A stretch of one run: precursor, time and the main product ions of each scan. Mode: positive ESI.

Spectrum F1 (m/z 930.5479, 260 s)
m/z | intensità %
87.0418 | 19
89.0583 | 70
102.0651 | 20
113.0578 | 6
117.0896 | 8
124.0788 | 12
132.0754 | 7
133.0844 | 100
135.0874 | 7
137.0714 | 6
144.0731 | 7
146.0944 | 9
155.0985 | 8
157.0864 | 9
168.1039 | 11
175.0899 | 9
177.1087 | 37
178.1128 | 8
199.1253 | 12
210.1155 | 9
212.1323 | 6
221.1369 | 13
232.1310 | 8
243.1501 | 19
265.1632 | 10
276.1535 | 6
287.1752 | 9
309.1874 | 11
331.1717 | 6
348.1924 | 6
387.2238 | 6
505.9648 | 6
638.3975 | 6
927.5330 | 10
927.8044 | 12
929.0361 | 15

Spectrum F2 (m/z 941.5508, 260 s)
m/z | intensità %
87.0421 | 32
89.0573 | 90
102.0665 | 25
117.0894 | 33
124.0791 | 22
133.0853 | 100
144.0741 | 11
146.0957 | 9
166.0864 | 10
168.1093 | 10
175.0900 | 9
177.1104 | 60
190.1163 | 18
199.1237 | 32
201.1073 | 15
210.1153 | 10
212.1333 | 15
221.1381 | 52
234.1536 | 12
243.1514 | 54
265.1614 | 33
267.1801 | 11
283.1724 | 14
353.2151 | 9
375.2073 | 8
397.2470 | 19
441.2655 | 9
648.8833 | 8
701.3847 | 9
749.4430 | 11
811.4973 | 8
848.4888 | 10
930.2670 | 9
939.5529 | 12
939.7932 | 11
940.0458 | 9

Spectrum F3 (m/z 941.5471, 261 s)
m/z | intensità %
80.0531 | 10
87.0419 | 30
89.0573 | 90
102.0649 | 12
113.0558 | 11
117.0886 | 20
124.0792 | 14
133.0828 | 100
134.0861 | 8
155.0937 | 9
161.1148 | 10
166.0903 | 7
168.1046 | 8
175.0926 | 7
177.1084 | 58
178.1151 | 7
190.1194 | 11
199.1198 | 15
219.1216 | 9
221.1353 | 44
243.1456 | 22
244.1458 | 8
265.1550 | 25
276.1467 | 16
283.1696 | 7
287.1745 | 15
309.1844 | 20
327.1954 | 9
353.2125 | 19
397.2357 | 10
443.2673 | 8
837.4771 | 8
938.7902 | 11
939.7695 | 8
939.8104 | 8
940.0369 | 23

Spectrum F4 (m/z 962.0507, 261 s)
m/z | intensità %
87.0417 | 24
89.0576 | 78
102.0642 | 21
113.0569 | 11
117.0888 | 33
124.0785 | 18
131.0672 | 23
133.0831 | 100
144.0772 | 8
146.0944 | 9
155.0979 | 14
168.1059 | 19
177.1073 | 34
199.1199 | 14
219.1076 | 10
221.1327 | 57
230.1442 | 9
239.1431 | 8
243.1492 | 12
265.1593 | 17
267.1808 | 17
277.0902 | 10
285.1257 | 9
404.1012 | 9
463.7729 | 9
485.2814 | 13
528.8293 | 9
661.3771 | 9
678.3133 | 9
793.2532 | 9
844.1741 | 9
930.5511 | 9
941.5502 | 12
946.7145 | 10
960.2915 | 15
962.0424 | 24

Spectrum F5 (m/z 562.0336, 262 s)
m/z | intensità %
80.0514 | 24
87.0413 | 24
89.0564 | 87
90.0600 | 4
102.0649 | 46
107.0670 | 5
111.0701 | 4
115.0725 | 3
117.0877 | 6
124.0770 | 53
131.0645 | 6
133.0822 | 100
134.0862 | 9
144.0739 | 11
146.0898 | 41
155.0962 | 24
164.0998 | 5
166.0871 | 14
168.1030 | 24
174.0692 | 4
175.0928 | 5
177.1077 | 61
178.1129 | 5
188.0996 | 8
190.1152 | 9
199.1219 | 15
207.0498 | 3
210.1122 | 5
219.1129 | 4
221.1329 | 24
232.1248 | 6
243.1456 | 6
251.0742 | 5
254.1368 | 4
265.1579 | 6
283.1693 | 4

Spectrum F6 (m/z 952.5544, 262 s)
m/z | intensità %
80.0531 | 24
87.0388 | 38
89.0577 | 80
102.0656 | 20
117.0865 | 24
133.0830 | 100
146.0890 | 54
177.1070 | 27
190.1183 | 38
199.1228 | 17
203.1205 | 10
212.1257 | 11
221.1329 | 28
222.1381 | 11
239.1536 | 10
243.1449 | 18
256.1498 | 18
265.1579 | 44
287.1772 | 12
307.1585 | 12
480.8003 | 14
497.7641 | 10
564.5615 | 10
607.3063 | 10
688.7211 | 10
754.8763 | 11
783.4816 | 11
857.3090 | 10
878.7721 | 12
929.6147 | 15
939.8528 | 11
949.5527 | 10
950.0516 | 14
950.5031 | 16
950.7808 | 14
951.0543 | 26

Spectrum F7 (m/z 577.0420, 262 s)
m/z | intensità %
80.0517 | 24
87.0414 | 20
89.0568 | 86
90.0601 | 4
102.0648 | 37
111.0687 | 4
117.0883 | 11
124.0773 | 45
131.0640 | 4
133.0826 | 100
134.0854 | 6
137.0604 | 5
144.0735 | 15
146.0909 | 29
155.0951 | 18
164.0972 | 4
166.0869 | 26
168.1031 | 16
175.0880 | 6
177.1077 | 55
178.1112 | 4
188.0988 | 16
190.1170 | 6
193.1075 | 4
199.1213 | 14
207.0492 | 5
210.1122 | 13
221.1310 | 17
232.1242 | 8
235.7862 | 4
236.1225 | 4
243.1468 | 7
251.0757 | 5
254.1366 | 8
265.1556 | 7
283.1686 | 4

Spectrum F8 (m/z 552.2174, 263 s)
m/z | intensità %
80.0531 | 34
87.0412 | 19
89.0574 | 91
102.0650 | 50
107.0667 | 4
115.0709 | 4
117.0887 | 11
124.0784 | 53
131.0664 | 7
133.0832 | 100
134.0858 | 7
144.0749 | 11
146.0919 | 50
155.0963 | 20
164.1013 | 6
166.0870 | 13
168.1054 | 22
175.0898 | 9
177.1085 | 59
178.1107 | 8
188.1005 | 8
190.1167 | 9
199.1235 | 13
210.1109 | 8
219.1171 | 4
221.1347 | 20
232.1244 | 4
243.1476 | 6
265.1592 | 5
276.1515 | 5
283.1708 | 4
413.2260 | 8
493.1767 | 4
511.1916 | 7
529.2043 | 26
530.2081 | 6

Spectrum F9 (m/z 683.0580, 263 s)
m/z | intensità %
80.0520 | 14
87.0418 | 18
89.0573 | 91
102.0655 | 28
117.0888 | 11
124.0787 | 34
131.0676 | 12
133.0833 | 100
134.0868 | 6
144.0750 | 15
146.0907 | 27
155.0956 | 17
161.1158 | 6
166.0870 | 28
168.1042 | 17
175.0921 | 9
177.1095 | 74
188.0985 | 19
190.1172 | 11
199.1215 | 19
210.1150 | 14
221.1349 | 28
232.1267 | 11
233.0670 | 6
235.7886 | 5
243.1479 | 14
251.0751 | 6
254.1378 | 11
265.1570 | 11
276.1523 | 5
283.1688 | 5
287.1753 | 6
353.2103 | 6
679.3838 | 13
679.5389 | 13
679.7030 | 7

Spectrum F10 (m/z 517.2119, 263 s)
m/z | intensità %
80.0531 | 17
87.0418 | 9
89.0569 | 76
102.0668 | 34
103.0679 | 7
124.0795 | 29
133.0834 | 100
134.0871 | 10
137.0625 | 8
142.9362 | 27
144.0720 | 15
146.0921 | 39
152.0569 | 13
155.0954 | 20
162.1077 | 7
166.0883 | 11
175.0912 | 9
177.1084 | 36
178.1102 | 7
188.1017 | 11
190.1182 | 12
191.7676 | 7
199.1211 | 7
210.1152 | 8
212.1318 | 10
214.1028 | 8
219.1200 | 7
221.1318 | 16
236.1242 | 8
243.1454 | 8
251.0743 | 8
265.1649 | 11
277.8096 | 8
280.2031 | 7
481.2492 | 8
517.2054 | 9

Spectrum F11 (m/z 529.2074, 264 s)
m/z | intensità %
80.0523 | 36
87.0412 | 26
89.0579 | 84
102.0668 | 46
107.0706 | 7
113.0582 | 6
124.0793 | 72
133.0842 | 100
134.0892 | 12
137.0573 | 6
138.0383 | 5
138.0679 | 5
144.0782 | 30
146.0932 | 51
155.0981 | 17
164.1015 | 11
166.0898 | 14
168.1050 | 10
175.0795 | 7
177.1101 | 37
178.1151 | 6
188.0977 | 7
190.1197 | 9
199.1243 | 24
207.7864 | 7
219.1107 | 9
221.1338 | 22
232.1254 | 8
243.1496 | 6
251.0844 | 6
254.1414 | 7
265.1557 | 8
298.1665 | 8
359.1787 | 5
463.2287 | 5
464.0793 | 5

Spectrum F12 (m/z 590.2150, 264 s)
m/z | intensità %
80.0531 | 30
87.0427 | 19
89.0582 | 90
90.0614 | 6
102.0661 | 44
107.0685 | 3
111.0717 | 5
113.0572 | 4
117.0875 | 6
124.0789 | 43
131.0703 | 5
133.0844 | 100
134.0889 | 6
142.0933 | 5
144.0778 | 11
146.0925 | 36
155.0969 | 23
161.1159 | 3
164.1020 | 5
166.0881 | 13
168.1049 | 25
175.0939 | 7
177.1104 | 62
188.1002 | 11
190.1196 | 8
193.1136 | 3
196.0818 | 4
199.1239 | 20
210.1149 | 8
212.1304 | 7
221.1361 | 23
232.1290 | 6
243.1502 | 12
254.1434 | 4
265.1628 | 9
437.2226 | 3

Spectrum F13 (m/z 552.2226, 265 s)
m/z | intensità %
80.0525 | 19
87.0418 | 16
89.0583 | 66
102.0663 | 33
117.0888 | 6
124.0801 | 56
133.0851 | 80
144.0744 | 8
146.0924 | 20
155.0993 | 22
166.0886 | 18
168.1062 | 10
175.0847 | 11
177.1099 | 32
178.1112 | 6
188.1008 | 11
190.1196 | 12
210.1132 | 10
221.1332 | 17
232.1279 | 6
251.0753 | 6
254.1414 | 7
265.1551 | 6
309.1901 | 7
393.1928 | 6
395.2233 | 17
413.2313 | 33
414.2379 | 8
431.2419 | 12
493.1855 | 17
511.2008 | 25
512.2018 | 8
529.2079 | 100
530.2136 | 26
531.2037 | 13
552.2224 | 6

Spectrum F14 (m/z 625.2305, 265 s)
m/z | intensità %
80.0534 | 4
87.0431 | 6
89.0581 | 20
102.0662 | 9
124.0796 | 10
133.0841 | 22
144.0750 | 2
146.0926 | 6
155.0964 | 4
166.0886 | 4
168.1050 | 4
177.1107 | 14
188.1006 | 2
190.1201 | 2
199.1236 | 4
221.1378 | 5
243.1499 | 2
243.9388 | 3
245.9362 | 3
246.9211 | 3
247.9313 | 3
269.9347 | 4
287.1745 | 2
287.9436 | 2
289.9427 | 3
331.9479 | 2
351.9596 | 2
393.9657 | 2
455.9762 | 2
475.9856 | 3
477.9824 | 3
539.9993 | 8
558.0095 | 3
622.0229 | 100
623.0256 | 26

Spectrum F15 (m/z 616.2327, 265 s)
m/z | intensità %
80.0537 | 24
87.0424 | 25
89.0578 | 76
90.0639 | 4
102.0664 | 44
111.0708 | 4
117.0909 | 14
124.0798 | 45
131.0696 | 6
133.0846 | 100
134.0906 | 4
144.0749 | 14
146.0929 | 28
155.0970 | 17
164.1039 | 8
166.0882 | 15
168.1060 | 24
175.0935 | 3
177.1117 | 68
178.1112 | 6
186.1149 | 4
188.1020 | 17
190.1176 | 10
199.1238 | 17
210.1145 | 5
212.1336 | 5
221.1378 | 23
232.1298 | 6
243.1496 | 11
254.1409 | 5
265.1618 | 10
289.9444 | 3
309.1871 | 3
349.1818 | 3
415.2606 | 4
569.3032 | 3

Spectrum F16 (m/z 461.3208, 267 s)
m/z | intensità %
86.0942 | 6
99.9871 | 6
103.0484 | 7
109.1012 | 9
124.0741 | 6
147.1168 | 8
163.1503 | 5
183.1196 | 5
183.9301 | 7
213.1600 | 7
253.1865 | 5
281.2243 | 6
313.1307 | 6
319.1359 | 7
328.1062 | 6
334.7361 | 8
348.0449 | 5
354.0300 | 8
360.2604 | 6
368.6908 | 6
377.0822 | 5
400.2576 | 5
401.1385 | 6
403.2074 | 5
409.2587 | 7
411.2744 | 7
418.2929 | 5
427.4482 | 6
429.3100 | 6
432.0820 | 5
445.1994 | 6
453.1978 | 10
458.3203 | 7
459.3267 | 5
459.5106 | 6
461.3247 | 100

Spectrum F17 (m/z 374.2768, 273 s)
m/z | intensità %
119.0842 | 3
133.1006 | 3
145.1018 | 5
157.1005 | 3
159.1175 | 4
171.1154 | 3
173.1333 | 2
185.1336 | 3
199.1467 | 4
209.1317 | 2
211.1495 | 2
213.1645 | 5
215.1813 | 2
227.1427 | 4
227.1810 | 4
239.1796 | 7
245.1538 | 8
254.2004 | 4
255.2112 | 2
273.1858 | 3
319.2412 | 3
337.2528 | 6
355.2637 | 100
356.2662 | 28
357.2713 | 3
374.2772 | 8

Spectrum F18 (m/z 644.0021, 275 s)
m/z | intensità %
86.0968 | 12
89.0570 | 19
133.0874 | 42
133.9716 | 12
142.0933 | 11
146.0947 | 11
155.0211 | 11
168.1074 | 10
175.0896 | 11
177.1111 | 29
197.0899 | 11
207.7861 | 12
221.1314 | 11
236.1315 | 16
249.1223 | 9
298.8919 | 10
313.0316 | 11
320.6804 | 13
324.8740 | 14
370.0689 | 11
387.1858 | 10
409.1824 | 10
469.9166 | 10
477.2515 | 13
488.7064 | 10
503.2053 | 12
516.7858 | 11
539.0369 | 12
543.2664 | 19
553.4487 | 12
574.3654 | 17
586.0067 | 10
611.1631 | 15
635.5665 | 20
641.9166 | 13
644.0108 | 100

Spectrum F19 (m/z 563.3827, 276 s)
m/z | intensità %
80.0528 | 7
87.0433 | 8
89.0592 | 16
133.0842 | 6
144.0790 | 7
149.0785 | 8
171.0423 | 6
199.1288 | 5
244.0047 | 6
264.1753 | 8
282.8952 | 6
287.1808 | 5
319.1636 | 5
328.8086 | 5
340.9611 | 5
350.1573 | 5
352.9450 | 5
362.3214 | 6
364.1859 | 5
371.6960 | 5
384.7077 | 6
389.2640 | 6
413.3947 | 11
418.8978 | 6
427.7137 | 5
428.9124 | 5
488.0119 | 5
498.4187 | 5
505.5958 | 9
514.0322 | 6
518.9780 | 5
536.9791 | 5
543.2897 | 5
555.5889 | 9
561.2838 | 6
563.3768 | 100

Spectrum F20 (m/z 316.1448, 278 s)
m/z | intensità %
77.0411 | 13
149.0589 | 100
150.0653 | 6
180.0940 | 8
194.0460 | 8
221.0686 | 6
238.9746 | 8
250.9461 | 5
257.1408 | 10
258.0650 | 5
264.1772 | 9
286.0105 | 7
290.9624 | 7
294.1779 | 5
303.1924 | 7
308.0918 | 10
309.1249 | 6

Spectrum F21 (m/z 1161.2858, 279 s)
m/z | intensità %
295.9631 | 3
321.9788 | 6
339.0063 | 5
397.0226 | 3
423.0030 | 4
423.0410 | 61
424.0468 | 11
425.0423 | 7
426.0475 | 2
440.0667 | 59
441.0713 | 19
442.0665 | 10
443.0631 | 5
450.0552 | 6
468.0635 | 51
469.0622 | 9
470.0591 | 5
553.1545 | 5
581.1467 | 100
582.1512 | 36
583.1472 | 16
583.2514 | 3
584.1395 | 5
603.1284 | 3

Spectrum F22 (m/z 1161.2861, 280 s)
m/z | intensità %
126.0541 | 3
180.1022 | 2
320.9851 | 2
321.0108 | 4
321.9778 | 5
339.0047 | 2
340.0097 | 3
340.9951 | 3
386.0328 | 3
423.0444 | 39
424.0406 | 8
425.0400 | 8
440.0648 | 62
440.9770 | 3
441.0703 | 9
442.0644 | 13
450.0446 | 3
467.0965 | 3
468.0617 | 53
469.0616 | 24
470.0514 | 3
471.0777 | 4
479.0449 | 3
553.1630 | 3
581.1492 | 100
582.0738 | 3
582.1452 | 33
583.1552 | 18
583.2574 | 5
584.1644 | 5
594.3692 | 3
648.2526 | 3
727.0497 | 3
792.6125 | 3
855.9821 | 3
964.0716 | 3

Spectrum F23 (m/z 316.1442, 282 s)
m/z | intensità %
87.0245 | 8
105.0405 | 10
106.0639 | 7
121.0862 | 6
124.0762 | 18
134.0993 | 20
145.1030 | 7
149.0583 | 46
150.0414 | 8
155.9514 | 11
174.0641 | 10
179.0961 | 6
180.1029 | 100
181.1003 | 10
196.0654 | 8
197.0698 | 8
200.0693 | 9
204.0290 | 7
212.1122 | 7
216.0008 | 7
222.0390 | 12
236.0602 | 11
240.0024 | 8
240.0535 | 54
241.0130 | 9
245.0630 | 6
246.1362 | 11
256.2413 | 6
264.1285 | 12
267.1419 | 10
276.1497 | 7
283.9822 | 9
284.0862 | 9
303.1648 | 57
304.1740 | 21
314.1539 | 10

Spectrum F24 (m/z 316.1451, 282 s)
m/z | intensità %
105.0378 | 12
105.0730 | 6
110.0312 | 5
120.0798 | 11
124.0751 | 11
140.9917 | 6
149.0599 | 72
149.0971 | 6
150.0655 | 6
150.9436 | 7
151.1499 | 7
167.0457 | 7
170.0475 | 6
177.0066 | 6
180.1016 | 100
181.1046 | 26
182.0568 | 6
182.1083 | 9
196.0491 | 6
196.0674 | 11
203.1084 | 7
209.0301 | 6
213.1048 | 10
217.0747 | 6
222.0482 | 34
240.0526 | 14
242.0643 | 5
254.0690 | 10
256.2725 | 13
258.0655 | 12
291.1730 | 9
297.0296 | 8
297.2042 | 6
303.1741 | 20
305.1668 | 12
310.1114 | 6

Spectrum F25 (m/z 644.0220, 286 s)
m/z | intensità %
89.0570 | 54
124.0814 | 65
133.0646 | 32
133.0879 | 72
146.0896 | 100
173.1258 | 49
187.0553 | 41
202.1154 | 35
209.1151 | 32
217.0253 | 31
235.7976 | 35
265.1354 | 40
267.1520 | 32
309.6792 | 33
339.1709 | 38
343.1714 | 57
396.9969 | 40
406.9892 | 36
452.4039 | 37
506.2979 | 63
522.0834 | 33
542.9270 | 32
551.0717 | 42
559.1478 | 31
568.2321 | 32
572.2012 | 36
572.2858 | 40
583.9905 | 38
590.4217 | 46
595.0078 | 63
597.2580 | 37
598.3041 | 38
612.2492 | 31
620.0280 | 31
641.3172 | 35
641.6451 | 35

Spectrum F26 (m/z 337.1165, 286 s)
m/z | intensità %
84.9590 | 53
103.0320 | 53
113.0019 | 39
120.9774 | 41
157.0274 | 27
161.0904 | 37
178.9781 | 44
180.0996 | 100
189.0056 | 46
206.1651 | 31
207.1406 | 30
222.0504 | 60
230.9956 | 29
238.9521 | 43
241.0602 | 27
242.0727 | 24
245.1128 | 43
248.8800 | 34
266.1754 | 26
269.0367 | 27
270.9208 | 44
275.1975 | 49
278.2078 | 34
303.1304 | 39
304.1795 | 33
307.0362 | 26
312.9207 | 31
313.1362 | 30
320.6597 | 57
335.2153 | 27

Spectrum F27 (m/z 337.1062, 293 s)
m/z | intensità %
171.1195 | 4
184.0040 | 7
190.9611 | 4
209.1359 | 5
211.1507 | 4
213.1279 | 4
224.1264 | 6
225.1642 | 4
227.1698 | 4
238.1454 | 3
240.9284 | 3
243.1706 | 6
253.0473 | 4
256.9032 | 3
259.9165 | 6
269.1086 | 12
269.1460 | 7
270.0892 | 4
274.9440 | 4
278.8963 | 4
287.1329 | 4
287.9508 | 4
297.1442 | 4
304.9727 | 5
306.1168 | 4
313.1978 | 5
317.1386 | 9
337.1076 | 100

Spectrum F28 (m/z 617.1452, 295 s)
m/z | intensità %
125.9927 | 5
204.9698 | 3
212.9191 | 6
243.9399 | 10
245.9337 | 8
246.9249 | 9
247.9366 | 4
265.9445 | 3
267.9376 | 5
269.9355 | 8
274.9299 | 5
285.9509 | 5
287.9476 | 10
289.9429 | 3
290.9244 | 6
291.9380 | 5
309.9516 | 5
311.9521 | 4
333.9479 | 4
349.9669 | 4
353.9569 | 5
386.0199 | 4
393.9723 | 9
399.0390 | 4
413.0517 | 4
413.9704 | 5
413.9964 | 3
415.9744 | 5
455.9860 | 6
469.0207 | 4
476.0010 | 4
477.9929 | 7
516.0150 | 3
540.0099 | 18
558.0161 | 5
617.1439 | 100

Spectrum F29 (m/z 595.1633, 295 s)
m/z | intensità %
120.0839 | 5
180.1022 | 28
221.0282 | 5
237.9547 | 6
238.9772 | 15
277.9432 | 6
277.9799 | 11
278.9692 | 6
295.9547 | 5
303.1725 | 29
317.9846 | 5
335.0128 | 7
335.9932 | 100
336.9963 | 25
337.9877 | 19
344.1730 | 8
353.0228 | 31
354.0141 | 7
397.0268 | 17
437.0556 | 85
438.0613 | 29
439.0562 | 21
440.0679 | 6
454.0844 | 74
455.0876 | 23
456.0783 | 21
457.0866 | 5
464.0563 | 5
464.0852 | 7
465.0355 | 6
468.2536 | 6
482.0770 | 94
483.0806 | 25
484.0757 | 6
593.3257 | 7
595.1611 | 47

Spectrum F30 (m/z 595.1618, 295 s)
m/z | intensità %
86.0963 | 7
124.0787 | 12
180.1006 | 23
238.9746 | 9
289.9879 | 7
303.1700 | 30
317.9872 | 15
335.9931 | 48
336.9961 | 8
337.9843 | 6
338.0094 | 6
343.1584 | 9
344.1691 | 8
353.0215 | 9
355.0130 | 5
399.7722 | 5
437.0058 | 6
437.0593 | 56
438.0545 | 28
439.0518 | 17
454.0818 | 58
455.0865 | 17
456.0765 | 7
457.0305 | 5
465.0550 | 5
481.9871 | 6
482.0201 | 8
482.0777 | 67
483.0770 | 24
484.0259 | 6
484.0776 | 10
485.0790 | 6
575.3134 | 7
593.0391 | 6
593.3382 | 5
595.1605 | 100

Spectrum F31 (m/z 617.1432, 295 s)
m/z | intensità %
125.9914 | 9
133.0902 | 5
206.9682 | 5
212.9135 | 4
243.9422 | 7
245.9397 | 23
247.9344 | 17
267.9451 | 11
269.9384 | 5
285.9523 | 12
287.9462 | 9
288.9260 | 4
289.9402 | 7
290.9252 | 5
291.9390 | 5
309.9524 | 6
311.9441 | 5
329.9521 | 7
331.9522 | 11
349.9692 | 8
351.9592 | 11
353.9536 | 5
393.9678 | 6
399.0363 | 7
411.9681 | 5
413.9748 | 6
415.9679 | 5
455.9900 | 13
457.9819 | 5
475.9953 | 9
477.9969 | 12
493.1907 | 4
494.0332 | 4
540.0052 | 26
558.0189 | 13
617.1439 | 100

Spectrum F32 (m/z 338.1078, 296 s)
m/z | intensità %
91.0547 | 16
107.0499 | 16
117.9962 | 16
146.0983 | 16
165.1479 | 23
179.0305 | 19
191.0591 | 17
202.0472 | 21
235.9315 | 27
251.0089 | 21
263.0608 | 19
263.1606 | 18
271.0883 | 16
294.9052 | 19
298.9843 | 21
301.0770 | 16
303.1628 | 19
314.8542 | 14
314.9289 | 28
314.9676 | 19
315.2064 | 22
316.1565 | 23
317.1409 | 14
326.0305 | 30
328.9263 | 30
329.1188 | 15
331.0874 | 17
331.2117 | 31
338.1097 | 100

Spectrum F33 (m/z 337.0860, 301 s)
m/z | intensità %
144.1037 | 61
153.0236 | 67
158.9329 | 56
165.1600 | 50
186.0077 | 94
214.0974 | 50
216.9574 | 89
228.9788 | 44
250.0753 | 78
259.9961 | 61
265.2570 | 72
269.1961 | 50
273.2016 | 67
283.1516 | 44
292.0881 | 67
293.2191 | 64
301.1533 | 56
302.1044 | 100
309.7966 | 50
331.2103 | 47

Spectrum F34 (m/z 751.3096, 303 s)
m/z | intensità %
183.0358 | 7
203.0591 | 9
218.8380 | 10
249.0154 | 10
287.0555 | 6
303.1105 | 6
318.8943 | 8
372.3702 | 11
372.9185 | 6
437.1542 | 19
437.1916 | 100
438.2000 | 23
452.0699 | 7
461.8415 | 7
463.0072 | 6
529.5557 | 6
581.2831 | 8
586.8310 | 9
592.1466 | 7
601.0165 | 8
610.9598 | 10
618.2512 | 6
625.0000 | 7
636.9888 | 6
647.0142 | 8
656.5766 | 9
662.4353 | 7
673.2357 | 6
692.0132 | 10
692.7289 | 7
693.9318 | 9
695.0574 | 7
709.0045 | 8
718.6558 | 6
733.4389 | 7
746.5923 | 8

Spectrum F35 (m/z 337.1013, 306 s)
m/z | intensità %
115.9970 | 3
134.0150 | 4
159.0806 | 3
183.0103 | 3
191.0563 | 3
200.8966 | 3
223.8583 | 4
226.0206 | 4
250.1024 | 3
259.0165 | 5
259.1254 | 4
272.8999 | 3
274.8981 | 3
276.9051 | 3
279.9628 | 3
282.8790 | 7
283.1430 | 2
290.8168 | 3
291.1958 | 3
292.1035 | 6
294.2765 | 4
302.9703 | 3
303.9623 | 6
313.2110 | 3
314.0090 | 4
314.2065 | 4
316.1219 | 3
318.9059 | 5
324.0186 | 3
331.2011 | 5
335.1390 | 4
335.1855 | 3
335.2188 | 4
337.1037 | 100

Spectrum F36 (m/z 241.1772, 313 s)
m/z | intensità %
81.8883 | 6
85.0988 | 9
163.1444 | 7
172.9486 | 4
201.0076 | 6
205.1195 | 5
211.0461 | 5
217.1163 | 12
229.9039 | 10
233.9811 | 7
235.9428 | 5
241.1764 | 100

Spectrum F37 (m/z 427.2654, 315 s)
m/z | intensità %
98.9863 | 5
142.1064 | 5
143.0854 | 5
150.9685 | 6
154.9459 | 4
161.1008 | 4
181.1413 | 6
191.9202 | 5
192.9838 | 5
211.1758 | 5
211.2048 | 5
216.0689 | 11
254.2399 | 14
255.2242 | 5
263.7708 | 6
284.7549 | 5
285.2413 | 100
286.2408 | 29
287.2458 | 4
288.9235 | 5
288.9730 | 6
293.2223 | 8
294.0165 | 5
299.9841 | 4
315.1398 | 5
336.0332 | 5
365.2026 | 9
366.9631 | 6
385.2824 | 10
390.1087 | 5
390.1442 | 7
402.1332 | 6
405.9957 | 7
408.2525 | 9
409.2545 | 8
425.7449 | 5

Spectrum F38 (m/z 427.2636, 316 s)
m/z | intensità %
85.0271 | 7
95.0070 | 4
100.9469 | 5
155.0052 | 6
186.9939 | 5
194.8873 | 4
202.0341 | 5
211.2044 | 8
216.0627 | 19
227.1823 | 6
254.2489 | 19
285.2424 | 100
285.2782 | 6
286.2477 | 23
287.2553 | 5
293.2672 | 7
296.8732 | 4
339.2041 | 6
341.3024 | 4
354.3932 | 11
357.2440 | 7
365.2148 | 8
366.2036 | 12
371.9383 | 5
378.1461 | 5
378.8867 | 8
384.3282 | 5
385.2519 | 5
404.9817 | 6
407.0304 | 5
408.2513 | 19
409.2418 | 5
410.2566 | 4
417.1449 | 4
420.3711 | 5
427.2642 | 8

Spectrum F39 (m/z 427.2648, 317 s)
m/z | intensità %
86.0313 | 5
88.0387 | 5
117.0913 | 9
120.0437 | 5
152.8961 | 6
155.0014 | 5
173.0214 | 5
185.0402 | 6
191.0332 | 8
205.0715 | 5
216.0688 | 5
225.1063 | 7
254.2496 | 18
284.2978 | 10
285.2424 | 100
286.2449 | 21
290.1740 | 5
292.9752 | 5
310.0223 | 7
333.0958 | 7
339.3083 | 8
342.2603 | 6
355.0857 | 6
358.2801 | 5
365.2078 | 19
371.1407 | 6
398.0841 | 7
400.3473 | 12
402.1422 | 6
408.2563 | 29
409.1060 | 5
409.2672 | 11
410.4474 | 9
412.0159 | 8
412.0790 | 5
416.3144 | 7

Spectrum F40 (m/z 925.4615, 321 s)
m/z | intensità %
140.0848 | 9
151.9715 | 5
152.0740 | 14
162.0327 | 6
188.0993 | 5
220.0402 | 18
260.8800 | 6
285.9561 | 9
294.0747 | 16
313.1128 | 7
313.2733 | 84
314.1188 | 5
314.2749 | 21
335.1024 | 6
350.1433 | 12
436.2808 | 7
482.4353 | 7
514.3013 | 19
521.3034 | 7
528.3211 | 6
532.3069 | 100
533.3009 | 27
533.5435 | 5
562.3211 | 9
563.3240 | 5
564.3165 | 6
580.3198 | 8
675.9068 | 6
742.3900 | 11
778.3975 | 10
851.2286 | 6
888.0135 | 6
906.4445 | 17
907.4359 | 5
922.0198 | 16
925.4611 | 31

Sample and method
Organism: Homo sapiens
Mass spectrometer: impact
Preparation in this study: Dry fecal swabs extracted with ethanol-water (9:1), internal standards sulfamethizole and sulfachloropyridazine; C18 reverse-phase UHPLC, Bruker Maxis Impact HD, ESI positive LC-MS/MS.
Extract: ethanol-water (9:1)
Material: feces
Method: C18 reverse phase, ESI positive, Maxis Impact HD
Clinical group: healthy
Time: day 2
Study: Malawi Legume Study
Repository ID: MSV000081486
